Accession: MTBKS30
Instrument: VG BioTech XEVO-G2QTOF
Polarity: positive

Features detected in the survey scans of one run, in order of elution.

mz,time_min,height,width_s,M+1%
1154.447,5.88,5.3e2,2,-
1136.469,5.88,5.2e2,1,-
938.501,5.88,3.8e2,2,-
1093.518,5.88,3.7e2,1,-
973.555,5.88,5.1e2,1,-
974.515,5.88,4.5e2,1,-
284.177,5.88,4.1e2,2,-
471.255,5.88,3.6e2,1,-
735.298,5.89,9.9e2,2,-
551.213,5.89,6.6e2,1,-
1154.471,5.89,4.2e2,3,-
1174.483,5.89,4.1e2,1,-
1056.526,5.89,3.7e2,1,-
1153.498,5.89,4.9e2,1,-
125.060,5.89,5.0e2,2,-
956.527,5.89,3.6e2,1,-
570.246,5.89,6.4e2,1,-
623.195,5.89,9.1e2,7,-
471.272,5.89,8.2e2,3,-
736.320,5.89,4.9e2,3,-
1413.590,5.89,4.9e2,2,-
416.228,5.89,3.7e2,1,-
551.223,5.89,5.9e2,3,-
1169.952,5.90,5.7e2,2,-
435.253,5.90,4.6e2,1,-
1055.508,5.90,9.2e2,1,-
453.258,5.90,5.6e2,3,-
1055.472,5.90,6.0e2,1,-
1017.470,5.90,5.7e2,2,-
284.171,5.90,4.5e2,4,-
434.238,5.90,4.3e2,1,-
623.187,5.91,1.0e3,1,-
1153.441,5.91,7.4e2,1,-
735.309,5.91,9.1e2,1,-
630.299,5.91,7.4e2,3,-
265.158,5.91,5.5e2,2,-
955.525,5.91,5.1e2,1,-
109.065,5.91,4.4e2,3,-
603.263,5.91,3.6e2,2,-
488.276,5.92,6.8e2,1,-
452.253,5.92,4.7e2,1,-
551.226,5.92,3.8e2,2,-
1054.507,5.92,1.0e3,1,21
1091.532,5.92,8.9e2,1,-
1153.471,5.93,4.3e2,1,34
470.270,5.93,7.0e2,1,-
1134.451,5.93,4.3e2,1,-
1151.483,5.93,6.2e2,1,-
623.207,5.93,4.9e2,2,-
1036.497,5.93,3.6e2,1,-
1035.474,5.93,8.1e2,1,-
488.271,5.93,3.9e2,1,-
283.167,5.93,6.7e2,1,-
624.193,5.93,3.6e2,1,-
1073.489,5.94,6.7e2,1,-
171.095,5.94,4.3e2,1,-
1090.498,5.94,9.7e2,1,-
532.214,5.94,6.0e2,1,-
111.020,5.94,8.9e2,3,-
112.021,5.94,4.1e2,1,-
623.189,5.94,7.1e2,1,-
487.278,5.95,8.4e2,1,21
1073.516,5.95,4.1e2,1,-
532.204,5.95,4.4e2,2,-
601.313,5.96,3.8e2,1,-
433.239,5.96,5.2e2,1,-
283.173,5.96,4.8e2,2,-
602.295,5.97,5.9e2,2,-
531.194,5.97,3.9e2,1,-
569.220,5.97,8.1e2,1,-
158.003,5.98,4.8e2,2,-
623.192,5.98,3.6e2,1,-
602.284,5.98,4.7e2,2,-
549.221,5.99,6.2e2,1,-
381.138,6.00,8.5e2,3,-
568.246,6.00,3.7e2,1,-
549.213,6.01,5.1e2,2,-
548.332,6.01,5.1e2,1,-
1005.509,6.02,7.5e2,1,-
587.337,6.02,4.2e2,2,-
487.262,6.02,3.9e2,1,-
123.081,6.02,8.2e2,2,-
520.287,6.02,9.5e2,2,44
381.132,6.02,5.1e2,1,22
449.234,6.03,6.4e2,3,-
568.238,6.03,4.9e2,2,-
548.321,6.04,9.2e2,3,33
567.242,6.04,6.3e2,1,-
300.165,6.04,3.7e2,2,-
467.250,6.04,4.3e2,1,-
212.136,6.05,4.2e2,1,-
449.229,6.05,4.4e2,1,-
151.112,6.05,4.4e2,3,-
1005.502,6.05,5.0e2,1,-
193.122,6.06,7.7e2,3,24
133.102,6.07,4.3e2,2,-
548.321,6.08,4.9e2,1,-
169.978,6.08,4.4e2,2,-
112.018,6.10,8.6e2,10,-
158.003,6.10,5.3e2,5,-
